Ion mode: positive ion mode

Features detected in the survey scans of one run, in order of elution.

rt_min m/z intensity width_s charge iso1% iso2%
14.68 464.415 1.9e1 5 - - -
14.68 178.989 1.5e1 10 - - -
14.68 442.446 1.3e1 4 - - -
14.68 603.571 1.1e1 6 - - -
14.69 659.283 3.1e1 6 - - -
14.69 520.482 2.9e1 6 - - -
14.69 284.910 2.6e1 6 - - -
14.69 270.090 2.5e1 4 - - -
14.69 144.984 2.1e1 3 - - -
14.69 244.886 1.3e1 5 - - -
14.69 569.566 1.3e1 9 - - -
14.69 528.438 1.1e1 7 - - -
14.70 141.986 4.9e1 3 - - -
14.70 534.506 4.3e1 4 - - -
14.70 101.070 3.3e1 6 - - -
14.70 448.246 2.9e1 5 - - -
14.70 115.964 2.5e1 7 - - -
14.70 466.256 2.4e1 9 - - -
14.70 551.529 1.9e1 4 - - -
14.71 138.976 2.1e1 4 - - -
14.71 588.537 1.8e1 5 - - -
14.71 224.984 1.1e1 3 - - -
14.71 100.953 1.1e1 6 - - -
14.71 468.454 3.5e1 3 - - -
14.71 622.619 3.1e1 2 - - -
14.71 466.441 2.5e1 6 - - -
14.71 495.468 2.2e1 4 - - -
14.72 582.586 3.0e1 4 - - -
14.72 576.541 2.9e1 4 - - -
14.72 539.527 1.8e1 7 - - -
14.72 521.489 1.5e1 5 - - -
14.72 505.441 1.4e1 5 - - -
14.73 632.612 3.2e1 6 - - -
14.73 626.556 1.2e1 6 - - -
14.74 541.184 1.5e1 8 - - -
14.75 522.499 4.7e1 8 - - -
14.75 508.486 4.2e1 9 - - -
14.75 524.509 4.2e1 5 - - -
14.75 113.969 1.1e1 5 - - -
14.76 560.521 2.3e1 4 - - -
14.76 498.499 2.2e1 4 - - -
14.76 493.459 1.7e1 7 - - -
14.76 704.708 1.2e1 4 - - -
14.76 494.472 4.8e1 7 - - -
14.77 496.477 3.7e1 3 - - -
14.77 526.527 2.8e1 5 - - -
14.77 644.611 2.6e1 14 - - -
14.77 241.886 2.5e1 10 - - -
14.77 602.559 2.4e1 11 - - -
14.77 454.443 2.2e1 5 - - -
14.77 591.571 2.1e1 4 - - -
14.77 537.514 1.8e1 7 - - -
14.77 523.505 1.8e1 7 - - -
14.77 101.964 1.1e1 11 - - -
14.78 544.486 2.4e1 5 - - -
14.78 565.555 1.8e1 3 - - -
14.78 511.490 1.6e1 5 - - -
14.79 546.494 3.9e1 8 - - -
14.80 550.528 4.5e1 12 - - -
14.80 632.600 2.7e1 3 - - -
14.80 607.590 2.0e1 3 - - -
14.80 670.629 2.0e1 4 - - -
14.80 674.678 1.2e1 6 - - -
14.80 557.489 1.1e1 4 - - -
14.80 528.545 1.1e1 6 - - -
14.81 494.465 4.6e1 3 - - -
14.81 634.628 3.0e1 6 - - -
14.81 504.450 3.0e1 18 - - -
14.81 101.007 1.1e1 10 - - -
14.81 476.421 1.1e1 6 - - -
14.82 530.472 2.8e1 6 - - -
14.82 635.619 1.5e1 4 - - -
14.82 502.439 1.4e1 3 - - -
14.82 178.988 1.1e1 4 - - -
14.82 492.456 3.7e1 8 - - -
14.83 636.632 2.9e1 4 - - -
14.83 595.586 1.9e1 6 - - -
14.83 481.462 1.7e1 8 - - -
14.83 712.666 1.3e1 2 - - -
14.84 282.280 3.6e1 7 - - -
14.84 593.583 2.3e1 3 - - -
14.84 528.531 1.5e1 5 - - -
14.84 462.416 1.1e1 4 - - -
14.84 637.303 1.1e1 4 - - -
14.85 524.520 4.7e1 7 - - -
14.85 564.536 4.0e1 4 - - -
14.85 518.474 3.1e1 7 - - -
14.85 478.442 2.8e1 4 - - -
14.85 270.096 2.5e1 4 - - -
14.85 507.475 1.8e1 3 - - -
14.85 454.434 1.7e1 9 - - -
14.85 617.571 1.5e1 5 - - -
14.85 541.538 1.5e1 4 - - -
14.85 500.498 1.2e1 5 - - -
14.85 706.738 1.0e1 4 - - -
14.86 618.585 3.4e1 9 - - -
14.86 313.268 2.9e1 5 - - -
14.86 715.189 1.1e1 6 - - -
14.87 508.477 4.9e1 3 - - -
14.87 554.560 4.3e1 6 - - -
14.87 142.992 3.6e1 12 - - -
14.87 637.653 1.9e1 6 - - -
14.87 619.602 1.9e1 5 - - -
14.87 621.608 1.9e1 3 - - -
14.87 501.373 1.9e1 4 - - -
14.87 678.669 1.6e1 5 - - -
14.87 510.496 4.7e1 4 - - -
14.87 115.963 2.7e1 5 - - -
14.87 558.489 2.4e1 4 - - -
14.87 563.530 2.3e1 7 - - -
14.87 442.444 1.3e1 4 - - -
14.88 568.577 4.2e1 3 - - -
14.88 580.581 3.9e1 4 - - -
14.88 466.436 2.6e1 8 - - -
14.88 504.459 2.2e1 6 - - -
14.88 602.564 2.2e1 4 - - -
14.88 676.665 2.1e1 6 - - -
14.88 413.273 2.1e1 6 - - -
14.88 493.463 2.0e1 4 - - -
14.88 443.334 1.7e1 3 - - -
14.89 524.509 5.6e1 5 - - -
14.89 561.514 2.2e1 7 - - -
14.89 453.778 1.7e1 6 - - -
14.90 594.585 5.0e1 6 - - -
14.90 636.643 3.6e1 8 - - -
14.90 490.441 1.8e1 7 - - -
14.90 661.654 1.7e1 4 - - -
14.90 464.425 1.7e1 9 - - -
14.90 286.904 1.6e1 3 - - -
14.90 631.605 1.6e1 6 - - -
14.91 522.503 5.6e1 2 - - -
14.91 245.885 5.0e1 4 - - -
14.91 480.456 4.5e1 7 - - -
14.91 541.202 1.9e1 5 - - -
14.91 617.583 1.8e1 6 - - -
14.91 156.989 1.3e1 9 - - -
14.92 551.531 2.7e1 11 - - -
14.92 539.516 1.9e1 5 - - -
14.92 556.474 1.8e1 4 - - -
14.93 592.575 5.7e1 21 - - -
14.93 646.617 3.4e1 11 - - -
14.93 514.526 2.1e1 7 - - -
14.93 113.967 2.1e1 7 - - -
14.93 507.467 2.6e1 5 - - -
14.93 586.526 2.1e1 6 - - -
14.93 628.585 1.9e1 5 - - -
14.93 578.188 1.5e1 7 - - -
14.93 583.590 1.4e1 5 - - -
14.93 651.662 1.3e1 2 - - -
14.94 492.451 3.7e1 6 - - -
14.94 591.562 2.8e1 9 - - -
14.94 542.552 2.5e1 4 - - -
14.94 528.442 1.3e1 2 - - -
14.95 588.558 3.5e1 6 - - -
14.95 572.515 2.7e1 4 - - -
14.95 609.611 2.6e1 4 - - -
14.95 593.576 2.4e1 10 - - -
14.95 541.192 2.3e1 4 - - -
14.95 478.437 2.3e1 6 - - -
14.95 589.555 2.3e1 11 - - -
14.95 270.090 2.2e1 6 - - -
14.95 494.811 1.5e1 6 - - -
14.95 354.934 1.3e1 3 - - -
14.96 602.572 3.1e1 3 - - -
14.96 623.641 2.2e1 4 - - -
14.96 595.594 1.8e1 4 - - -
14.96 675.657 1.2e1 4 - - -
14.97 468.454 3.9e1 9 - - -
14.97 628.570 1.8e1 8 - - -
14.97 704.698 1.5e1 6 - - -
14.97 659.627 1.4e1 5 - - -
14.98 550.537 5.4e1 7 - - -
14.98 506.465 5.0e1 3 - - -
14.98 620.612 4.7e1 4 1 54 -
14.98 618.599 4.5e1 5 - - -
14.98 648.642 3.3e1 5 - - -
14.98 553.547 3.0e1 10 - - -
14.98 635.634 2.1e1 6 - - -
14.98 438.397 1.1e1 4 - - -
14.98 538.525 6.2e1 4 - - -
14.98 608.602 5.1e1 9 - - -
14.98 566.556 4.7e1 8 - - -
14.98 606.586 4.3e1 4 - - -
14.98 512.518 4.3e1 4 - - -
14.98 541.199 2.5e1 4 - - -
14.98 497.481 2.2e1 5 - - -
14.98 663.653 1.4e1 5 - - -
14.98 680.695 1.4e1 3 - - -
14.98 442.428 1.3e1 6 - - -
14.99 245.883 3.8e1 3 - - -
14.99 141.958 3.6e1 2 - - -
14.99 558.503 3.3e1 5 - - -
14.99 511.509 2.9e1 5 - - -
14.99 448.264 2.4e1 3 - - -
14.99 185.980 1.3e1 5 - - -
15.00 592.578 5.8e1 11 - - -
15.00 564.546 5.6e1 19 - - -
15.00 452.403 2.5e1 9 - - -
15.00 497.473 2.1e1 5 - - -
15.00 399.297 1.4e1 5 - - -
